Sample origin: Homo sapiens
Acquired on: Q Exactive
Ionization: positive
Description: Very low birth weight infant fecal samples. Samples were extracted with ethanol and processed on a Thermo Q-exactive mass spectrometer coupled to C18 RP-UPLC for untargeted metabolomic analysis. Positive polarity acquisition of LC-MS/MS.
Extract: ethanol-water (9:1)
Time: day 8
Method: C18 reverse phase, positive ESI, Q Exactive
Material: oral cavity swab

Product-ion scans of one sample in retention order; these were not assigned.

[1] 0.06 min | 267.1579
strong (>30%): 99.0440 209.1172 267.1565
medium (5-30%): 95.0854 109.0650 123.0809 125.0596 149.0963 167.1064 173.0961 189.1276 191.1059 231.1378 249.1482

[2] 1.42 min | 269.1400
strong (>30%): 95.0492 99.0441 104.1071 107.0856 109.0649 113.9638 121.0647 123.0804 125.0597 135.0805 177.0547 191.1069 233.1177 251.1260

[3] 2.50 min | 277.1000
strong (>30%): 59.0496 81.0700 93.0699 95.0855 107.0854 109.1012 119.0855 121.1011 123.0803 125.0597 125.0960 133.1011 135.0804 149.0961

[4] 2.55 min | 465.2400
strong (>30%): 465.2441
medium (5-30%): 59.0496 81.0700 95.0491 95.0856 99.0441 107.0492 107.0856 123.0803 125.0962 227.1279 237.1101 238.1134 245.1378

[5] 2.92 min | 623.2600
strong (>30%): 59.0496 81.0701 95.0491 107.0491 125.0960 195.0801 211.0752 223.0767 239.0705 267.0680 275.1064 353.2307 569.2324 587.2418

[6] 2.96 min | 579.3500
strong (>30%): 579.3528
medium (5-30%): 59.0496 81.0699 93.0698 95.0494 95.0854 97.1013 107.0853 123.0804 125.0960 167.0703 227.1274 463.2683 521.3101

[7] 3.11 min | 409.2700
strong (>30%): 83.0493 93.0699 95.0491 95.0856 99.0441 107.0856 109.0649 109.1013 119.0855 123.0804 125.0961 127.1118 137.0962 257.0445

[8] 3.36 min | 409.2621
strong (>30%): 99.0441 257.0444 409.2566
medium (5-30%): 59.0496 81.0700 93.0699 95.0491 95.0856 107.0856 109.0649 109.1013 123.0805 125.0961 127.1118

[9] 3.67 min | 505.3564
strong (>30%): 505.3537
medium (5-30%): 59.0496 71.0494 81.0700 93.0699 95.0491 95.0855 99.0804 107.0855 109.1011 119.0855 121.1012 123.0803 125.0960

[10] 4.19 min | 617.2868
strong (>30%): 59.0495 81.0701 89.0598 93.0700 95.0855 107.0856 109.1011 121.1010 125.0961 227.1279 617.2837
medium (5-30%): 83.0856 95.0493 97.1012

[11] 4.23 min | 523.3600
strong (>30%): 59.0496 81.0701 93.0699 95.0856 107.0856 109.1012 119.0854 121.1013 125.0961 127.1118 133.1011 143.1068 184.0734 262.9953

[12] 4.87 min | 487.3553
strong (>30%): 487.3534
medium (5-30%): 69.0702 81.0699 89.0598 93.0700 95.0492 95.0855 97.0649 107.0856 109.1014 121.1010 125.0598 143.0705 153.0911

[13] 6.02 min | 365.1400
strong (>30%): 365.1359
medium (5-30%): 57.0702 71.0859 73.0286 89.0599 151.0961 185.1747
weak (<5%): 69.0700 113.0598 247.8076

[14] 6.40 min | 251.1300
strong (>30%): 59.0496 87.0443 95.0854
